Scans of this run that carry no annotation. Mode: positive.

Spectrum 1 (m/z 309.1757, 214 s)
m=95.0521 h=25
m=98.9782 h=22
m=99.0470 h=24
m=105.0361 h=33
m=135.0840 h=33
m=137.0616 h=32
m=149.0153 h=38
m=149.1336 h=24
m=181.0582 h=23
m=205.0690 h=28
m=245.0777 h=28
m=263.0944 h=29
m=289.1471 h=104
m=291.1659 h=34
m=292.1664 h=23
m=293.2322 h=47
m=307.1602 h=1000
m=309.1746 h=636

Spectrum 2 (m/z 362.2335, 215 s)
m=58.0456 h=71
m=73.0310 h=394
m=80.0587 h=121
m=87.0470 h=125
m=89.0629 h=1000
m=90.0662 h=50
m=102.0723 h=226
m=105.0378 h=187
m=107.0529 h=130
m=107.0713 h=51
m=111.0762 h=53
m=120.0802 h=43
m=124.0824 h=63
m=133.0905 h=634
m=137.0639 h=103
m=147.0842 h=53
m=163.0821 h=200
m=177.1178 h=198

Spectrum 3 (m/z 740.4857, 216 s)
m=87.0469 h=64
m=89.0628 h=516
m=107.0516 h=62
m=131.0744 h=68
m=133.0897 h=1000
m=134.0924 h=67
m=175.1018 h=69
m=177.1170 h=463
m=221.1447 h=104
m=265.1713 h=65
m=268.1032 h=183
m=417.1865 h=49
m=498.2151 h=201
m=498.7168 h=116
m=499.2220 h=58
m=723.4583 h=238
m=724.4631 h=81
m=740.4856 h=256

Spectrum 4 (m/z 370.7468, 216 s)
m=73.0320 h=205
m=89.0627 h=1000
m=102.0713 h=106
m=107.0528 h=152
m=109.1044 h=261
m=125.0999 h=109
m=133.0908 h=885
m=135.1201 h=276
m=144.0793 h=92
m=149.0971 h=90
m=151.1535 h=83
m=177.1175 h=365
m=193.1644 h=191
m=211.1749 h=142
m=237.1664 h=102
m=281.1936 h=93
m=351.2418 h=116
m=368.2245 h=125

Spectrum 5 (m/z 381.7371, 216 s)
m=89.0630 h=1000
m=107.0523 h=661
m=133.0880 h=968
m=159.0027 h=290
m=161.0698 h=304
m=177.1184 h=422
m=196.0906 h=314
m=207.0588 h=463
m=218.1042 h=269
m=225.0717 h=295
m=233.0780 h=376
m=240.1206 h=422
m=251.0887 h=951
m=277.1046 h=695
m=321.1301 h=351
m=359.1932 h=609
m=359.6982 h=337
m=365.1553 h=289

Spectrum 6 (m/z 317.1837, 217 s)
m=105.0367 h=181
m=107.0525 h=1000
m=108.0563 h=91
m=121.0693 h=31
m=131.0531 h=78
m=133.0684 h=265
m=134.0714 h=23
m=140.1105 h=17
m=145.0689 h=72
m=146.0758 h=21
m=147.0852 h=112
m=149.0642 h=490
m=150.0690 h=42
m=159.0862 h=21
m=161.1016 h=40
m=187.1178 h=66
m=269.1917 h=24
m=315.2017 h=52

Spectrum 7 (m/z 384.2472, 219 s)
m=58.0456 h=50
m=73.0315 h=394
m=80.0579 h=152
m=87.0479 h=103
m=89.0635 h=1000
m=90.0664 h=68
m=95.0525 h=38
m=102.0721 h=288
m=111.0769 h=52
m=124.0847 h=175
m=133.0904 h=794
m=134.0928 h=36
m=135.0826 h=39
m=177.1161 h=114
m=215.0289 h=32
m=221.1420 h=33
m=382.2375 h=39
m=384.2435 h=43

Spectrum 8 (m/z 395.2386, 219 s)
m=73.0316 h=153
m=80.0582 h=88
m=87.0472 h=96
m=89.0630 h=1000
m=102.0720 h=75
m=124.0864 h=63
m=131.0769 h=51
m=133.0899 h=810
m=134.0939 h=43
m=144.0806 h=67
m=146.0990 h=42
m=160.1160 h=39
m=166.0948 h=49
m=177.1173 h=349
m=221.1437 h=45
m=303.1484 h=38
m=393.1726 h=45
m=393.2114 h=57

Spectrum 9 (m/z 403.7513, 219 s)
m=89.0628 h=1000
m=102.0721 h=165
m=133.0895 h=755
m=144.0828 h=192
m=177.1170 h=428
m=189.0487 h=120
m=196.0912 h=276
m=207.0600 h=274
m=218.1039 h=233
m=221.1444 h=110
m=233.0769 h=277
m=240.1185 h=228
m=251.0872 h=444
m=262.1309 h=186
m=277.1046 h=390
m=321.1303 h=199
m=381.2072 h=451
m=381.7083 h=207

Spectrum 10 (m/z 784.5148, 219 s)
m=87.0478 h=82
m=89.0628 h=442
m=117.0947 h=43
m=131.0753 h=73
m=133.0896 h=1000
m=134.0937 h=80
m=175.1014 h=66
m=177.1169 h=437
m=178.1220 h=60
m=219.1286 h=43
m=221.1453 h=100
m=265.1723 h=43
m=353.2259 h=29
m=397.2573 h=30
m=499.2061 h=27
m=767.4852 h=234
m=768.4903 h=87
m=784.5132 h=298

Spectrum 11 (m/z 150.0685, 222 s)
m=77.0426 h=238
m=78.0459 h=14
m=95.0531 h=301
m=96.0565 h=21
m=105.0389 h=1000
m=106.0425 h=91
m=150.0685 h=18

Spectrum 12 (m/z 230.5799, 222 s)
m=77.0425 h=66
m=95.0530 h=101
m=100.9950 h=16
m=105.0378 h=1000
m=106.0416 h=88
m=117.0040 h=18
m=119.0061 h=17
m=145.0225 h=17
m=149.0650 h=551
m=150.0684 h=77
m=160.9967 h=78
m=163.0339 h=40
m=179.0080 h=186
m=181.0450 h=22
m=197.0192 h=358
m=198.0222 h=31
m=215.0299 h=569
m=216.0332 h=46

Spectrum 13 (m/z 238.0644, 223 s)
m=77.0428 h=88
m=81.0381 h=60
m=95.0527 h=130
m=105.0380 h=1000
m=106.0413 h=73
m=132.9776 h=39
m=148.9939 h=39
m=149.0653 h=344
m=150.9893 h=671
m=151.9919 h=56
m=169.0003 h=343
m=177.0041 h=34
m=187.0122 h=36
m=194.9803 h=50
m=195.0172 h=74
m=200.9911 h=31
m=212.9919 h=203
m=231.0034 h=60

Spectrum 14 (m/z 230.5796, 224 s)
m=77.0420 h=69
m=95.0533 h=122
m=100.9950 h=24
m=105.0378 h=1000
m=106.0411 h=96
m=117.0061 h=24
m=119.0060 h=28
m=145.0222 h=24
m=149.0648 h=445
m=150.0681 h=65
m=160.9969 h=106
m=163.0336 h=59
m=179.0078 h=274
m=181.0440 h=39
m=197.0187 h=493
m=198.0226 h=48
m=215.0299 h=841
m=216.0345 h=76

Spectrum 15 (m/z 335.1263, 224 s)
m=105.0377 h=1000
m=106.0419 h=57
m=145.0229 h=101
m=149.0642 h=219
m=160.9956 h=74
m=163.0331 h=184
m=179.0082 h=223
m=181.0448 h=152
m=197.0189 h=427
m=207.0605 h=123
m=215.0298 h=724
m=216.0348 h=68
m=225.0730 h=118
m=230.0785 h=891
m=249.0525 h=64
m=267.0621 h=307
m=285.0737 h=528
m=286.0783 h=51

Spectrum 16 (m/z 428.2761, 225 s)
m=58.0466 h=63
m=73.0324 h=257
m=80.0584 h=185
m=87.0481 h=167
m=89.0635 h=1000
m=90.0668 h=70
m=102.0714 h=297
m=105.0387 h=65
m=107.0719 h=41
m=111.0757 h=48
m=124.0849 h=186
m=131.0749 h=32
m=133.0908 h=751
m=134.0935 h=62
m=146.1006 h=55
m=175.1027 h=32
m=177.1176 h=274
m=233.0861 h=74

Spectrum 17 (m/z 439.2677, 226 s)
m=73.0316 h=39
m=80.0586 h=29
m=87.0476 h=37
m=89.0632 h=399
m=102.0717 h=67
m=105.0369 h=27
m=124.0861 h=51
m=133.0904 h=408
m=134.0939 h=26
m=144.0826 h=56
m=146.0993 h=31
m=150.9893 h=25
m=177.1176 h=159
m=221.1441 h=35
m=233.0856 h=1000
m=239.0060 h=38
m=283.0356 h=64
m=437.2621 h=36

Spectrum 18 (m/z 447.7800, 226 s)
m=89.0634 h=891
m=102.0716 h=125
m=124.0855 h=124
m=133.0905 h=1000
m=144.0820 h=180
m=177.1176 h=409
m=207.0608 h=179
m=218.1043 h=143
m=221.1444 h=119
m=233.0828 h=332
m=234.0875 h=181
m=235.0910 h=128
m=240.1212 h=191
m=251.0872 h=218
m=262.1330 h=192
m=277.1052 h=198
m=425.2357 h=319
m=425.7379 h=157

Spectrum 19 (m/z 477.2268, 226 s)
m=149.0655 h=105
m=151.0451 h=120
m=199.0817 h=138
m=211.0834 h=184
m=213.0971 h=143
m=223.0823 h=302
m=225.0984 h=111
m=233.0856 h=277
m=237.0991 h=416
m=251.1144 h=187
m=261.1363 h=212
m=265.1486 h=236
m=267.1286 h=153
m=267.1646 h=174
m=279.1470 h=1000
m=280.1499 h=198
m=297.1586 h=894
m=298.1608 h=210

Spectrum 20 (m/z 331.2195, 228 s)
m=91.0573 h=10
m=99.0850 h=11
m=105.0373 h=95
m=106.0401 h=14
m=149.0643 h=229
m=149.0996 h=18
m=150.0664 h=23
m=158.1206 h=10
m=163.0338 h=11
m=197.0182 h=15
m=203.1124 h=11
m=215.0278 h=19
m=230.0771 h=21
m=247.0982 h=16
m=285.0741 h=21
m=301.1105 h=20
m=329.2065 h=95
m=331.2195 h=1000

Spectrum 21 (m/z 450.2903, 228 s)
m=58.0463 h=52
m=73.0326 h=226
m=80.0584 h=166
m=87.0476 h=146
m=89.0635 h=1000
m=90.0676 h=94
m=102.0716 h=320
m=111.0778 h=70
m=115.0801 h=50
m=124.0854 h=202
m=131.0751 h=53
m=133.0908 h=941
m=134.0935 h=42
m=146.0989 h=83
m=149.0645 h=53
m=155.1049 h=44
m=177.1174 h=230
m=233.0854 h=57

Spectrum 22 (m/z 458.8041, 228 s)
m=73.0321 h=96
m=80.0578 h=121
m=87.0478 h=122
m=89.0634 h=879
m=102.0721 h=181
m=111.0779 h=59
m=124.0858 h=135
m=133.0908 h=1000
m=134.0942 h=48
m=144.0818 h=96
m=146.0986 h=50
m=155.1061 h=56
m=166.0955 h=55
m=177.1183 h=336
m=221.1454 h=74
m=233.0863 h=245
m=247.0662 h=100
m=251.1700 h=164

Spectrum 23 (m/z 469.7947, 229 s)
m=87.0479 h=98
m=89.0637 h=867
m=102.0719 h=120
m=124.0857 h=160
m=133.0909 h=1000
m=144.0814 h=236
m=166.0962 h=115
m=177.1178 h=475
m=196.0926 h=98
m=218.1058 h=137
m=221.1463 h=124
m=233.0845 h=131
m=240.1195 h=110
m=251.0891 h=160
m=261.1177 h=188
m=277.1041 h=155
m=447.2497 h=204
m=467.2753 h=122

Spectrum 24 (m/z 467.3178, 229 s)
m=89.0631 h=923
m=124.0858 h=149
m=133.0903 h=1000
m=134.0933 h=137
m=144.0815 h=256
m=166.0959 h=124
m=174.0784 h=126
m=177.1183 h=512
m=218.1062 h=136
m=233.0800 h=131
m=240.1212 h=224
m=251.0887 h=249
m=261.1189 h=149
m=262.1347 h=179
m=277.1037 h=193
m=284.1493 h=133
m=447.2523 h=241
m=465.2633 h=120

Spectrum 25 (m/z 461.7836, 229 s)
m=73.0322 h=123
m=87.0471 h=124
m=89.0634 h=1000
m=102.0713 h=175
m=124.0850 h=161
m=133.0906 h=965
m=144.0823 h=132
m=155.1051 h=80
m=177.1174 h=542
m=221.1454 h=95
m=233.0864 h=354
m=251.1336 h=78
m=251.1695 h=264
m=263.0896 h=73
m=283.0307 h=70
m=285.0755 h=92
m=289.1048 h=72
m=460.2509 h=93

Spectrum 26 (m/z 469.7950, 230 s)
m=73.0322 h=200
m=80.0589 h=201
m=87.0468 h=91
m=89.0633 h=749
m=102.0720 h=257
m=111.0757 h=55
m=124.0846 h=125
m=131.0887 h=61
m=133.0910 h=1000
m=146.0991 h=81
m=155.1046 h=108
m=177.1181 h=275
m=233.0830 h=82
m=261.1163 h=110
m=263.0963 h=55
m=285.0706 h=65
m=467.2383 h=84
m=467.2763 h=141

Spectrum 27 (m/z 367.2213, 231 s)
m=105.0375 h=133
m=149.0632 h=158
m=165.0929 h=111
m=179.0091 h=171
m=188.0195 h=121
m=197.0183 h=255
m=207.0362 h=126
m=209.0795 h=104
m=215.0293 h=631
m=230.0578 h=203
m=251.1339 h=626
m=252.1356 h=89
m=285.0718 h=94
m=293.1451 h=91
m=349.2072 h=272
m=365.1431 h=138
m=365.2061 h=495
m=367.2207 h=1000

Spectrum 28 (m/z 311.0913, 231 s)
m=92.0532 h=228
m=108.0485 h=385
m=109.0512 h=23
m=110.0641 h=35
m=125.0626 h=32
m=127.0546 h=34
m=141.0582 h=39
m=154.0664 h=116
m=155.0741 h=83
m=156.0169 h=405
m=156.0823 h=1000
m=157.0197 h=28
m=157.0849 h=67
m=173.0642 h=83
m=218.0301 h=75
m=230.0877 h=44
m=245.1113 h=112
m=311.0912 h=163

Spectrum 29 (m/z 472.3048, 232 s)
m=73.0331 h=191
m=80.0587 h=219
m=87.0486 h=79
m=89.0636 h=1000
m=90.0677 h=101
m=102.0717 h=275
m=124.0856 h=228
m=131.0897 h=81
m=133.0910 h=898
m=146.0998 h=87
m=149.0650 h=120
m=177.1177 h=233
m=215.0288 h=60
m=233.0872 h=129
m=261.1205 h=106
m=263.0977 h=69
m=265.1528 h=94
m=469.2844 h=76

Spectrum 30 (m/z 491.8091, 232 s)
m=89.0635 h=769
m=102.0716 h=96
m=124.0852 h=90
m=131.0742 h=69
m=133.0906 h=1000
m=134.0934 h=98
m=144.0827 h=234
m=146.0990 h=70
m=155.1061 h=89
m=166.0958 h=207
m=177.1182 h=422
m=188.1099 h=83
m=221.1485 h=96
m=233.0811 h=79
m=251.0888 h=136
m=277.1077 h=126
m=281.1826 h=81
m=469.2623 h=119

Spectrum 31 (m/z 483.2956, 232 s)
m=73.0332 h=149
m=80.0578 h=108
m=89.0633 h=1000
m=102.0730 h=242
m=124.0853 h=192
m=133.0908 h=900
m=139.0796 h=83
m=144.0819 h=150
m=166.0965 h=94
m=177.1170 h=369
m=197.0194 h=130
m=215.0312 h=183
m=221.1451 h=99
m=267.0634 h=161
m=285.0737 h=189
m=365.1427 h=112
m=383.1488 h=110
m=481.2587 h=111

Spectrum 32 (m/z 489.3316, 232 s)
m=80.0582 h=112
m=89.0636 h=1000
m=103.0429 h=128
m=124.0840 h=124
m=133.0912 h=988
m=144.0822 h=175
m=177.1185 h=429
m=215.0307 h=148
m=233.0834 h=248
m=251.0845 h=160
m=267.0635 h=113
m=277.1074 h=200
m=279.1281 h=108
m=281.1470 h=112
m=281.1838 h=151
m=285.0737 h=183
m=303.1483 h=118
m=469.2675 h=174

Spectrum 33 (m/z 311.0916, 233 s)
m=92.0532 h=237
m=105.0380 h=23
m=108.0488 h=394
m=109.0520 h=34
m=110.0636 h=29
m=125.0633 h=36
m=127.0547 h=33
m=141.0581 h=46
m=154.0662 h=109
m=155.0746 h=66
m=156.0171 h=362
m=156.0824 h=1000
m=157.0852 h=65
m=173.0643 h=86
m=218.0304 h=71
m=230.0881 h=41
m=245.1114 h=98
m=311.0916 h=143

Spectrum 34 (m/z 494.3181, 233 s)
m=73.0329 h=173
m=80.0588 h=130
m=87.0478 h=124
m=89.0636 h=841
m=90.0671 h=61
m=102.0721 h=338
m=111.0781 h=68
m=124.0856 h=208
m=133.0912 h=1000
m=134.0942 h=50
m=146.0990 h=69
m=155.1050 h=79
m=177.1174 h=267
m=267.0634 h=86
m=285.0729 h=86
m=303.0413 h=60
m=491.2790 h=62
m=491.7826 h=53

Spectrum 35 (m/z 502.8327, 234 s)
m=73.0326 h=59
m=80.0582 h=99
m=87.0484 h=108
m=89.0635 h=824
m=90.0676 h=57
m=102.0717 h=161
m=124.0848 h=163
m=131.0739 h=53
m=133.0904 h=1000
m=134.0950 h=40
m=144.0825 h=135
m=146.0990 h=78
m=155.1043 h=70
m=177.1186 h=477
m=221.1455 h=109
m=233.0871 h=38
m=285.0753 h=34
m=501.2747 h=35

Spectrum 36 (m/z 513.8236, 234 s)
m=80.0581 h=66
m=87.0479 h=62
m=89.0635 h=687
m=102.0727 h=80
m=124.0858 h=87
m=133.0903 h=1000
m=134.0941 h=67
m=144.0823 h=265
m=155.1043 h=72
m=166.0963 h=141
m=177.1177 h=526
m=188.1114 h=64
m=221.1458 h=193
m=233.0825 h=69
m=240.1198 h=88
m=251.0889 h=64
m=277.1065 h=94
m=491.2793 h=81

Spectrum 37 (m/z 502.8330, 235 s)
m=73.0325 h=108
m=80.0580 h=94
m=89.0637 h=731
m=102.0717 h=194
m=124.0846 h=126
m=133.0909 h=1000
m=134.0928 h=73
m=155.1061 h=65
m=166.0966 h=68
m=177.1183 h=414
m=215.0287 h=89
m=221.1433 h=83
m=233.0843 h=71
m=267.0616 h=68
m=277.1152 h=90
m=285.0755 h=83
m=295.0652 h=83
m=313.0738 h=67

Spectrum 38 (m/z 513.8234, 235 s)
m=73.0326 h=103
m=80.0585 h=108
m=87.0480 h=101
m=89.0632 h=531
m=102.0719 h=230
m=109.1060 h=74
m=124.0844 h=209
m=133.0909 h=1000
m=135.1211 h=140
m=144.0813 h=86
m=146.1005 h=152
m=155.1053 h=110
m=175.1551 h=119
m=177.1182 h=281
m=193.1657 h=233
m=211.1768 h=314
m=233.0836 h=84
m=303.1316 h=83

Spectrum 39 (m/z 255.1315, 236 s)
m=77.0428 h=66
m=95.0529 h=63
m=95.0892 h=83
m=105.0383 h=876
m=121.0323 h=282
m=123.0856 h=49
m=141.0958 h=105
m=149.0648 h=1000
m=150.0699 h=98
m=151.0798 h=50
m=169.0897 h=88
m=197.0232 h=51
m=212.1415 h=44

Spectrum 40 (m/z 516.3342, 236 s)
m=73.0318 h=178
m=80.0582 h=183
m=87.0477 h=180
m=89.0638 h=1000
m=90.0672 h=80
m=102.0723 h=339
m=111.0784 h=64
m=124.0852 h=247
m=131.0737 h=63
m=133.0910 h=968
m=135.1218 h=57
m=146.1007 h=102
m=155.1060 h=89
m=177.1185 h=255
m=193.1653 h=61
m=211.1774 h=62
m=233.0868 h=56
m=305.1459 h=175

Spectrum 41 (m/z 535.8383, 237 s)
m=80.0591 h=44
m=89.0636 h=588
m=102.0725 h=65
m=124.0852 h=100
m=131.0753 h=63
m=133.0911 h=1000
m=134.0942 h=74
m=144.0828 h=333
m=155.1051 h=64
m=166.0971 h=177
m=177.1189 h=503
m=178.1230 h=53
m=188.1116 h=79
m=218.1069 h=48
m=221.1467 h=143
m=240.1196 h=41
m=277.1084 h=44
m=513.2928 h=59

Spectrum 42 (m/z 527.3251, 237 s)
m=73.0330 h=53
m=80.0586 h=71
m=87.0482 h=56
m=89.0634 h=805
m=90.0683 h=36
m=102.0716 h=141
m=124.0856 h=162
m=131.0754 h=67
m=133.0910 h=1000
m=134.0948 h=42
m=144.0816 h=129
m=146.0984 h=45
m=155.1060 h=79
m=166.0965 h=59
m=175.1029 h=35
m=177.1190 h=501
m=178.1247 h=42
m=221.1478 h=82

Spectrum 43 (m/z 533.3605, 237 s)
m=87.0464 h=74
m=89.0640 h=794
m=102.0722 h=98
m=124.0868 h=65
m=131.0759 h=59
m=133.0911 h=1000
m=134.0951 h=60
m=144.0826 h=274
m=146.1006 h=64
m=155.1062 h=137
m=166.0968 h=155
m=177.1191 h=538
m=188.1101 h=63
m=221.1456 h=106
m=233.0849 h=59
m=277.1050 h=75
m=305.1457 h=64
m=513.2883 h=78

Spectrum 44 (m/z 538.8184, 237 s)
m=89.0638 h=182
m=133.0910 h=270
m=144.0831 h=102
m=166.0963 h=75
m=177.1179 h=114
m=188.1110 h=31
m=199.1006 h=23
m=221.1470 h=32
m=230.0795 h=38
m=233.0831 h=38
m=277.1048 h=45
m=283.1859 h=27
m=535.3111 h=72
m=535.8086 h=198
m=536.3121 h=94
m=536.8058 h=32
m=537.3153 h=60
m=538.8193 h=1000

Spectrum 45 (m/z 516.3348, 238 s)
m=73.0325 h=166
m=87.0490 h=56
m=89.0637 h=414
m=102.0719 h=127
m=124.0874 h=136
m=133.0918 h=376
m=146.1007 h=50
m=177.1183 h=134
m=233.0881 h=140
m=259.0934 h=72
m=277.1052 h=191
m=285.0724 h=84
m=291.0923 h=57
m=305.1110 h=107
m=305.1467 h=1000
m=306.1526 h=146
m=307.1714 h=53
m=513.2886 h=74

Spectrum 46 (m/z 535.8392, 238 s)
m=73.0320 h=179
m=80.0580 h=101
m=87.0485 h=109
m=89.0634 h=616
m=102.0721 h=334
m=111.0772 h=62
m=124.0848 h=226
m=131.0742 h=65
m=133.0911 h=1000
m=134.0943 h=70
m=144.0831 h=86
m=155.1047 h=81
m=175.1021 h=49
m=177.1193 h=268
m=221.1466 h=68
m=233.0857 h=47
m=277.1046 h=106
m=325.1374 h=113

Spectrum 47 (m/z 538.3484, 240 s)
m=73.0324 h=170
m=80.0590 h=183
m=87.0485 h=173
m=89.0639 h=975
m=102.0717 h=348
m=111.0780 h=124
m=124.0866 h=323
m=131.0761 h=64
m=133.0912 h=1000
m=134.0943 h=73
m=146.1008 h=122
m=155.1060 h=74
m=177.1196 h=177
m=230.0806 h=95
m=261.1099 h=81
m=325.1376 h=227
m=326.1409 h=63
m=535.3076 h=101

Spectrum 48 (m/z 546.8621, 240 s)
m=73.0313 h=74
m=80.0597 h=83
m=87.0483 h=93
m=89.0640 h=727
m=102.0711 h=204
m=124.0860 h=138
m=133.0915 h=1000
m=134.0943 h=77
m=144.0819 h=141
m=146.0993 h=94
m=155.1063 h=131
m=177.1189 h=497
m=221.1456 h=82
m=233.0856 h=172
m=335.1963 h=100
m=337.1177 h=743
m=338.1210 h=117
m=545.3107 h=67

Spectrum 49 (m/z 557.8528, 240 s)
m=80.0573 h=73
m=89.0636 h=540
m=102.0724 h=251
m=124.0863 h=215
m=131.0762 h=51
m=133.0915 h=1000
m=134.0963 h=61
m=144.0822 h=181
m=155.1052 h=148
m=166.0977 h=123
m=177.1191 h=406
m=210.1255 h=54
m=221.1466 h=150
m=233.0871 h=55
m=277.1072 h=67
m=347.1801 h=55
m=349.1768 h=85
m=349.2146 h=60

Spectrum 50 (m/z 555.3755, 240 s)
m=87.0496 h=72
m=89.0641 h=615
m=102.0725 h=127
m=103.0447 h=78
m=111.0775 h=80
m=124.0856 h=105
m=133.0908 h=1000
m=144.0833 h=157
m=155.1043 h=72
m=166.0944 h=129
m=177.1191 h=445
m=221.1475 h=84
m=233.0817 h=73
m=243.1007 h=65
m=347.1678 h=73
m=349.2144 h=73
m=553.3157 h=226
m=553.3513 h=148

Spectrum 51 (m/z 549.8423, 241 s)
m=87.0489 h=68
m=89.0641 h=243
m=102.0709 h=54
m=124.0872 h=44
m=133.0920 h=312
m=144.0806 h=73
m=149.0642 h=40
m=155.1033 h=44
m=163.0447 h=47
m=167.0829 h=41
m=177.1191 h=168
m=233.0863 h=152
m=243.0987 h=66
m=261.1097 h=51
m=337.1161 h=1000
m=338.1176 h=175
m=365.1501 h=55
m=547.2761 h=53

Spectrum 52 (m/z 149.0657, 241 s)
m=77.0427 h=217
m=95.0525 h=299
m=103.0567 h=43
m=105.0107 h=25
m=105.0390 h=1000
m=106.0433 h=58
m=149.0648 h=168

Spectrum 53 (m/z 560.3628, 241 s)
m=73.0335 h=103
m=80.0588 h=98
m=87.0472 h=95
m=89.0638 h=748
m=90.0679 h=37
m=102.0725 h=236
m=111.0780 h=50
m=120.0849 h=36
m=124.0858 h=254
m=133.0914 h=1000
m=134.0957 h=77
m=146.1001 h=155
m=155.1063 h=174
m=177.1186 h=328
m=178.1225 h=39
m=337.1169 h=118
m=349.1731 h=45
m=557.3290 h=37

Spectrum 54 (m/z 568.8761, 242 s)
m=80.0591 h=86
m=87.0477 h=79
m=89.0639 h=842
m=102.0722 h=142
m=111.0786 h=43
m=124.0853 h=182
m=131.0763 h=45
m=133.0911 h=1000
m=134.0924 h=71
m=144.0832 h=156
m=146.1002 h=102
m=155.1050 h=115
m=166.0961 h=53
m=177.1182 h=455
m=199.1345 h=38
m=221.1444 h=87
m=285.0754 h=37
m=567.3280 h=102

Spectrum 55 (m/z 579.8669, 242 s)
m=89.0637 h=649
m=102.0720 h=90
m=124.0855 h=103
m=131.0750 h=54
m=133.0910 h=1000
m=134.0954 h=106
m=144.0827 h=317
m=146.1002 h=65
m=155.1057 h=124
m=166.0972 h=186
m=175.1023 h=54
m=177.1190 h=535
m=188.1119 h=137
m=210.1260 h=57
m=221.1467 h=131
m=265.1727 h=81
m=283.1850 h=68
m=371.1233 h=59

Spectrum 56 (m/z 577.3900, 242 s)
m=87.0486 h=86
m=89.0645 h=715
m=102.0733 h=66
m=124.0853 h=88
m=133.0913 h=1000
m=134.0953 h=77
m=144.0823 h=187
m=146.1006 h=67
m=155.1063 h=119
m=166.0977 h=197
m=177.1189 h=566
m=188.1112 h=93
m=199.1350 h=94
m=221.1458 h=247
m=233.0860 h=121
m=337.1208 h=99
m=365.1523 h=459
m=366.1546 h=108

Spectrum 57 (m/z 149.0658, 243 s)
m=77.0423 h=285
m=78.0453 h=33
m=95.0531 h=348
m=105.0395 h=1000
m=106.0424 h=88
m=149.0656 h=199

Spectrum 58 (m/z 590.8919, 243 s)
m=73.0329 h=37
m=80.0581 h=66
m=87.0492 h=76
m=89.0639 h=628
m=102.0723 h=140
m=124.0867 h=125
m=131.0757 h=51
m=133.0916 h=1000
m=134.0941 h=68
m=144.0835 h=143
m=146.1006 h=77
m=155.1060 h=117
m=166.0978 h=89
m=177.1195 h=481
m=188.1112 h=44
m=199.1336 h=60
m=221.1472 h=100
m=589.3371 h=71

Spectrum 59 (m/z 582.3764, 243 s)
m=73.0329 h=88
m=80.0591 h=101
m=87.0488 h=110
m=89.0642 h=653
m=102.0720 h=227
m=111.0772 h=70
m=124.0856 h=250
m=131.0762 h=34
m=133.0915 h=1000
m=134.0947 h=60
m=146.1004 h=133
m=155.1058 h=93
m=175.1026 h=43
m=177.1189 h=304
m=178.1241 h=35
m=199.1344 h=36
m=221.1461 h=63
m=579.3376 h=42

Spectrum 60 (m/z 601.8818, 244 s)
m=80.0599 h=59
m=89.0644 h=629
m=102.0728 h=111
m=124.0858 h=94
m=131.0754 h=64
m=133.0914 h=1000
m=134.0948 h=89
m=144.0833 h=393
m=146.0991 h=46
m=155.1062 h=73
m=166.0971 h=241
m=175.1031 h=52
m=177.1195 h=573
m=178.1217 h=52
m=188.1103 h=107
m=210.1252 h=57
m=221.1462 h=155
m=283.1864 h=53

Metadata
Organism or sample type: Homo sapiens
Instrument: maXis
Preparation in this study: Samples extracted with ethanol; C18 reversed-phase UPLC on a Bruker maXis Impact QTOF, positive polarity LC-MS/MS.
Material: oral cavity swab
Method: C18 RP-UPLC maXis Impact positive mode
Clinical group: healthy late preterm infant
Accession: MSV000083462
